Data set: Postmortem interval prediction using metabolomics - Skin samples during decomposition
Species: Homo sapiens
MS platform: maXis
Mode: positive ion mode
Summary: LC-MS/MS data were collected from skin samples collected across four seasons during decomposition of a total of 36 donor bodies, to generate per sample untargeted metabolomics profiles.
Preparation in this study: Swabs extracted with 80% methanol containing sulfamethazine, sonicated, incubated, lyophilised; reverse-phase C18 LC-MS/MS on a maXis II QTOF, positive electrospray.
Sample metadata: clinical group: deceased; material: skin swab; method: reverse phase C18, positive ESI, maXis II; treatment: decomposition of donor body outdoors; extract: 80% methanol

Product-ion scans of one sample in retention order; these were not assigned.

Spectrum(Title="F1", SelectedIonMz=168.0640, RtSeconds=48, mz=np.array([168.067,126.057,121.090,123.083]), intensity=np.array([100,51,48,27]))

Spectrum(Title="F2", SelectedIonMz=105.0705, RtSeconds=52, mz=np.array([105.070,103.063,103.045]), intensity=np.array([100,8,8]))

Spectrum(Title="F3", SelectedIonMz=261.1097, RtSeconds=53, mz=np.array([261.108,171.083,189.104,147.043,157.067,190.115,243.145,112.101,241.160,163.060,227.101,82.028,224.127,193.962,245.064,259.107,105.042,195.178]), intensity=np.array([100,10,10,8,7,7,6,6,5,5,5,5,5,4,4,3,3,3]))

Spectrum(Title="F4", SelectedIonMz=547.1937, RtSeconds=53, mz=np.array([337.106,338.103,233.073,339.116,311.081,209.117,326.103,286.902,279.967,331.219,234.173,268.027,418.183,535.029,235.117,544.275,270.119,339.084]), intensity=np.array([100,26,12,9,4,4,4,4,4,4,3,3,3,3,3,3,3,3]))

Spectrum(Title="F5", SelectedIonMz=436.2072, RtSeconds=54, mz=np.array([122.096,105.069,233.081,239.087,288.177,226.108,164.913,258.091,215.053,303.081,394.195,122.053,308.062,417.210,421.333,338.086,122.117,155.028]), intensity=np.array([100,38,31,12,11,11,11,10,10,10,10,9,9,9,9,9,8,6]))

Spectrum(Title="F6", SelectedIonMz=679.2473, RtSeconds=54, mz=np.array([365.136,337.108,366.137,338.110,367.138,365.037,366.083,393.096,287.016,298.016,359.090,368.130,256.974,535.148,447.083,543.159,573.523,589.099]), intensity=np.array([100,40,16,12,5,5,4,4,3,3,3,3,3,3,2,2,2,2]))

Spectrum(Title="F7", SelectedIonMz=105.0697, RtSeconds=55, mz=np.array([105.071,103.060]), intensity=np.array([100,8]))

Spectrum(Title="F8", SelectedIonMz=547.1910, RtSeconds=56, mz=np.array([337.103,338.100,233.080,339.109,337.027,233.032,218.965,248.914,313.954,384.857,234.153,319.153,365.140,238.989,387.981,364.432,527.252,545.110]), intensity=np.array([100,23,13,9,6,5,5,4,3,3,3,3,3,2,2,2,2,2]))

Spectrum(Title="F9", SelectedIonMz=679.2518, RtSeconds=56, mz=np.array([365.135,337.106,366.136,338.115,365.071,337.056,178.992,338.084,327.011,423.236,365.299,463.124,489.120,316.131,603.250,271.088,346.960,522.814]), intensity=np.array([100,61,23,10,9,5,5,4,4,4,4,4,4,4,3,3,3,3]))

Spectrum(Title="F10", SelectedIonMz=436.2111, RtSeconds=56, mz=np.array([122.097,123.102,103.125,197.004,123.080,233.072,354.053,131.046,105.076,237.063,106.072,391.337,213.051,383.215,275.084,261.087,357.216,376.263]), intensity=np.array([100,33,31,30,27,26,26,24,23,21,20,20,18,18,17,16,14,12]))

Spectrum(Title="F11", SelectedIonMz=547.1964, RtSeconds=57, mz=np.array([337.104,233.078,338.106,203.144,232.994,243.065,234.088,289.028,336.954,85.091,234.167,207.084,337.208,187.899,462.994,247.073,337.183,338.216]), intensity=np.array([100,17,15,5,5,4,4,4,4,4,3,3,3,3,3,3,3,3]))

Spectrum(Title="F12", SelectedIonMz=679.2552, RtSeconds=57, mz=np.array([365.136,337.103,338.111,366.128,365.036,338.023,228.953,301.077,332.044,366.067,385.757,339.234,395.065,336.955,362.311,365.917,333.790,364.775]), intensity=np.array([100,57,10,9,5,4,3,3,3,3,3,2,2,1,1,1,1,1]))

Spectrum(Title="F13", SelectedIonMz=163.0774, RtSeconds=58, mz=np.array([163.074,105.038,106.035]), intensity=np.array([100,59,18]))

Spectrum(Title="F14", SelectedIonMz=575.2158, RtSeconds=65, mz=np.array([365.135,337.104,366.149,261.111,338.112,164.079,258.133,366.092,287.066,376.238,262.092,234.089,367.147,337.208,260.984,261.083,366.052,341.102]), intensity=np.array([100,50,24,22,20,12,11,10,10,10,9,9,9,7,7,6,6,5]))

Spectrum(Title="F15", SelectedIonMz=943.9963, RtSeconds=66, mz=np.array([455.934,789.924,757.227,554.076,206.988,261.101,576.910,425.783,522.084,270.815,544.003]), intensity=np.array([100,96,76,64,54,49,49,45,39,37,35]))

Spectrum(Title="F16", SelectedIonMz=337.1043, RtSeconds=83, mz=np.array([239.221,183.069,335.162,316.956]), intensity=np.array([100,74,69,56]))

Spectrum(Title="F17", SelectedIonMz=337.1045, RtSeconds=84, mz=np.array([337.108,336.892,337.035]), intensity=np.array([100,8,7]))

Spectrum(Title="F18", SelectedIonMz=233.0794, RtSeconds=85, mz=np.array([233.080,159.099]), intensity=np.array([100,7]))

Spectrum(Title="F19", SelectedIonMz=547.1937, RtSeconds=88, mz=np.array([337.101,338.107,233.078,407.036,233.042,339.135,406.956,208.088,234.085,405.138,392.267,234.066,337.028,381.106,385.159,275.236,411.186,513.234]), intensity=np.array([100,37,31,17,12,11,11,10,10,9,9,8,8,8,8,7,7,7]))

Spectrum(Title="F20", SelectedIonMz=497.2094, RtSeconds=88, mz=np.array([337.104,338.105,336.988,244.134,495.155,475.119,342.266,344.047,337.840,357.098,451.389]), intensity=np.array([100,18,10,9,9,7,6,5,4,4,2]))

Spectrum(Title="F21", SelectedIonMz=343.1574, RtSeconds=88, mz=np.array([163.073,183.096,105.029,163.026,106.039,164.090]), intensity=np.array([100,66,17,11,10,8]))

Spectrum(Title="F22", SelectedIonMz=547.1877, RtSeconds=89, mz=np.array([337.106,337.079,233.079,338.116,234.081,337.333,306.025,280.119,266.995,337.947,249.903]), intensity=np.array([100,48,35,29,14,12,12,9,5,4,3]))

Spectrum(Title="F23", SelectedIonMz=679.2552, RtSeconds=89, mz=np.array([365.138,337.094,366.145,337.959,365.062,301.032,338.089,367.118,367.159,292.912,338.109,337.012,366.088,339.088,393.904,253.176,277.851,366.691]), intensity=np.array([100,36,15,8,8,6,5,4,4,4,4,3,3,3,2,2,2,1]))

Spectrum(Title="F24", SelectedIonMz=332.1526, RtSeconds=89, mz=np.array([149.065,285.032,150.058,235.110,288.102,313.223]), intensity=np.array([100,19,16,15,14,9]))

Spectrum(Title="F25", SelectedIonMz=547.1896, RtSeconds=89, mz=np.array([337.095,338.111,233.076,338.066,365.042,338.325,338.957,336.923,337.975,339.089,337.702]), intensity=np.array([100,35,27,27,19,10,8,7,6,6,4]))

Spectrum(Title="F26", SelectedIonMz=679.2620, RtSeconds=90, mz=np.array([365.134,337.107,366.137,338.102,367.137,337.014,336.966,297.217,364.951,413.113,337.051,476.063,243.087,338.057,366.681]), intensity=np.array([100,44,17,13,9,8,8,7,6,5,4,4,4,3,2]))

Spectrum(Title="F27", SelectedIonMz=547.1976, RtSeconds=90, mz=np.array([337.108,337.064,233.082,338.095,338.072,224.071,166.032,149.062,174.018,232.925,368.212,406.990,333.170,525.108]), intensity=np.array([100,33,31,22,16,11,10,10,8,8,7,4,3,3]))

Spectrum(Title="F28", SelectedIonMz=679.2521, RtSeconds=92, mz=np.array([365.131,337.096,366.137,338.113,217.005,370.699,338.055,335.906,337.018,485.023,366.059,437.054,461.239,504.063,336.418,363.293,338.865,364.127]), intensity=np.array([100,64,25,11,10,9,9,9,8,7,7,7,5,4,4,3,2,2]))

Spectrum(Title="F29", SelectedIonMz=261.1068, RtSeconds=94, mz=np.array([261.109,125.064,245.076]), intensity=np.array([100,27,23]))

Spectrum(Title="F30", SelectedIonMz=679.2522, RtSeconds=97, mz=np.array([365.135,337.103,366.126,338.105,337.043,367.142,366.074,337.188,322.144,401.082,150.066,382.857,370.692,333.123,535.307,445.112,340.283,336.975]), intensity=np.array([100,75,33,14,13,6,5,4,4,4,4,4,4,3,3,3,3,2]))

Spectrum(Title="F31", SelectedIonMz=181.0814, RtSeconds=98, mz=np.array([181.085,181.516]), intensity=np.array([100,5]))

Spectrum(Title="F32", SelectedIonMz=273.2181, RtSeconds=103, mz=np.array([142.087,85.075,197.127,159.116,256.191,256.144,215.098,271.120,86.095,255.195,172.063]), intensity=np.array([100,82,65,51,47,46,45,43,40,40,30]))

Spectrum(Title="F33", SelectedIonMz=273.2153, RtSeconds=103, mz=np.array([273.213,149.063,242.092,229.042,154.123,258.204,255.193,171.081,205.012,98.108]), intensity=np.array([100,11,10,9,8,7,7,6,6,2]))

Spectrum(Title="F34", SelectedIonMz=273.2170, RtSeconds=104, mz=np.array([87.102,142.072,256.186,84.075,156.098,159.101,255.205,254.173,255.181]), intensity=np.array([100,92,89,86,86,76,62,53,53]))

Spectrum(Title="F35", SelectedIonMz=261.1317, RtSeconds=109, mz=np.array([261.131,197.148,182.157,257.999]), intensity=np.array([100,4,3,3]))

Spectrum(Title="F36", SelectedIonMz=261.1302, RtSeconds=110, mz=np.array([261.128,244.173,176.031]), intensity=np.array([100,5,4]))

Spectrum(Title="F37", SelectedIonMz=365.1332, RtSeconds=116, mz=np.array([365.128,347.139,304.094,302.202,330.199,180.064,363.269,167.065,346.159,266.102]), intensity=np.array([100,11,9,9,8,7,7,7,6,4]))

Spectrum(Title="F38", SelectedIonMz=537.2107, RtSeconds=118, mz=np.array([337.107,225.113,338.114,226.100,267.114,287.059,339.112,441.257,305.066,334.090,265.106,338.073,337.007,365.146,535.216,340.080,75.090,274.099]), intensity=np.array([100,19,15,8,7,5,5,5,5,5,4,4,4,4,3,3,2,2]))

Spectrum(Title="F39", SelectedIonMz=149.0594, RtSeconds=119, mz=np.array([149.056,105.036]), intensity=np.array([100,21]))

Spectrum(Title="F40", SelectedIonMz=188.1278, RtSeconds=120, mz=np.array([115.110,142.123,99.048,100.083,143.131,105.011,142.096,169.935,170.084,115.090,99.078]), intensity=np.array([100,90,39,37,35,27,27,20,20,16,6]))

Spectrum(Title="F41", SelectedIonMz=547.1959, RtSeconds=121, mz=np.array([337.102,337.071,338.112,339.112,338.084,233.074,233.057,337.034,341.111,128.944,173.072,358.135,324.091,422.003,251.012,264.224,188.126,231.059]), intensity=np.array([100,35,25,20,16,14,14,10,9,8,8,7,7,6,6,6,6,5]))

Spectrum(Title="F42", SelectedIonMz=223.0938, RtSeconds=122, mz=np.array([223.092,164.069,121.066,205.086,206.060]), intensity=np.array([100,27,18,8,6]))

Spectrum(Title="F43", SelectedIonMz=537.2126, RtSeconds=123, mz=np.array([337.102,338.106,339.109,223.086,338.049,303.084,197.115,305.066,156.034,198.953,225.116,229.038,224.038,365.138,535.076,223.056,329.109,435.129]), intensity=np.array([100,11,11,6,5,4,4,3,3,3,3,3,3,3,2,2,2,2]))

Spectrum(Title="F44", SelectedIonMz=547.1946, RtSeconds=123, mz=np.array([337.110,233.081,338.111,365.146,372.155,283.072,337.192,339.133,340.029,149.042,99.939,363.119,233.055,339.104,533.163,285.120]), intensity=np.array([100,25,20,9,9,7,6,6,6,6,6,5,5,4,4,3]))

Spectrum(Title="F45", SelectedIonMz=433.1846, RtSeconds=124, mz=np.array([233.077,151.117,234.052,234.086,223.096,169.054,234.176,400.187,297.040,349.215,386.132,200.183]), intensity=np.array([100,12,11,10,9,8,8,8,8,7,6,5]))

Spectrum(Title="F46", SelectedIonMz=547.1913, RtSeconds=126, mz=np.array([337.104,338.110,337.018,255.045,291.091,500.228,233.074,234.065,369.133,387.159,276.014,339.103,357.144,365.127,220.066,363.015,356.190,457.125]), intensity=np.array([100,29,15,10,10,9,8,7,7,7,6,6,6,6,6,6,6,5]))

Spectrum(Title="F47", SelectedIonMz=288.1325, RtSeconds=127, mz=np.array([110.074,156.059,132.174,242.146,156.089,248.170,283.097,139.036,281.894,235.040,269.106,187.043,105.072,270.093,95.982]), intensity=np.array([100,39,34,31,29,24,22,19,19,18,18,18,16,14,12]))

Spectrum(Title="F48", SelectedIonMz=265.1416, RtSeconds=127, mz=np.array([265.139,159.111,229.118,211.110,247.139,106.924,165.087,247.115,133.052,112.066,159.086,160.092,161.108,205.965,187.117,172.092,158.098,178.090]), intensity=np.array([100,33,30,20,20,19,19,16,15,15,14,13,13,12,12,10,10,9]))

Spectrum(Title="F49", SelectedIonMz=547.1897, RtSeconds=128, mz=np.array([337.112,338.106,233.078,187.162,205.075,337.029,235.089,345.245,313.087,323.119,403.090,321.169,259.214,168.107,234.080,249.112,179.072,339.101]), intensity=np.array([100,55,16,13,13,13,12,12,11,11,11,10,10,9,9,9,9,9]))

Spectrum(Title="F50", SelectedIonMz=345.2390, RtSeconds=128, mz=np.array([345.240,163.073,105.034,142.085,86.096,181.027,200.162,233.173,98.093,159.090,84.077,164.075,175.070,232.162,172.063,329.200,163.034,165.081]), intensity=np.array([100,12,8,7,6,5,5,4,4,4,3,3,3,3,3,3,3,3]))

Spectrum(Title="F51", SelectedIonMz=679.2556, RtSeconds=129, mz=np.array([365.135,337.110,366.134,337.074,367.140,291.088,366.054,338.111,247.025,274.038,317.864,467.173,389.165,347.147,367.087,326.038,172.134,202.139]), intensity=np.array([100,44,30,11,7,7,7,6,6,6,5,5,5,4,4,4,4,4]))

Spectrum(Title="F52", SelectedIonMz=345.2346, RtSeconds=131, mz=np.array([163.077,167.074,185.087,200.141,248.056,339.234,165.002,181.043,202.149,248.157,183.042,229.129,169.047,343.176,257.165,327.232,163.196,217.174]), intensity=np.array([100,35,26,26,26,26,25,22,22,22,20,18,16,16,14,13,5,5]))

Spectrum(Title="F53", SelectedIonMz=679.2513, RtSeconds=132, mz=np.array([365.133,337.103,366.136,338.102,338.069,187.147,367.120,364.994,664.279,314.325,166.939,497.092,369.139,337.027,339.063,257.097,219.981,339.110]), intensity=np.array([100,60,39,12,7,4,4,4,4,4,4,4,4,4,4,3,3,3]))

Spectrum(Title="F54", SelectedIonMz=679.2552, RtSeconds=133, mz=np.array([365.133,337.102,338.095,366.135,365.072,367.148,375.131,395.136,366.089,260.135,664.210,337.002,367.093,176.099,185.076,245.140,417.255,204.167]), intensity=np.array([100,47,18,10,8,5,5,4,4,3,3,3,3,3,3,3,3,3]))

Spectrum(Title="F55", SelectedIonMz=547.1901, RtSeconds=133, mz=np.array([337.108,338.104,337.063,233.077,338.056,526.315,153.050,544.182,283.157,185.077,331.765,366.140,250.105,242.056,245.227,305.074,339.107,131.122]), intensity=np.array([100,30,26,23,13,9,9,9,8,8,8,8,7,7,7,7,7,6]))

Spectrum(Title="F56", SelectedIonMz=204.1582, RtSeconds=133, mz=np.array([186.142,185.117,109.032,186.121,135.042,177.089,185.070,144.100]), intensity=np.array([100,36,26,26,22,21,20,19]))

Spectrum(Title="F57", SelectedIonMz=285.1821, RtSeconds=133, mz=np.array([267.160,283.273,261.056,172.178,249.088,107.056,203.162,191.186,283.146,182.017,253.090,280.001,181.065,219.138,281.134,171.138,267.861]), intensity=np.array([100,58,49,48,46,45,42,37,33,26,24,24,22,22,14,13,10]))

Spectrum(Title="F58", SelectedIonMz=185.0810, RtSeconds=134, mz=np.array([185.078,153.053,170.049,153.019,167.078,168.068,155.066,154.051,139.014]), intensity=np.array([100,27,21,11,10,9,8,8,2]))

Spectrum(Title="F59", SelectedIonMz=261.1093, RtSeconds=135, mz=np.array([261.105,175.026,209.084,200.064,242.154,203.094,259.188,223.164,168.792,125.121]), intensity=np.array([100,29,29,27,17,12,11,9,6,5]))

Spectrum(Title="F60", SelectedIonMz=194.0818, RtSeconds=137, mz=np.array([194.084,176.074,105.033,161.017,166.090,171.037,163.070]), intensity=np.array([100,67,56,13,10,7,7]))
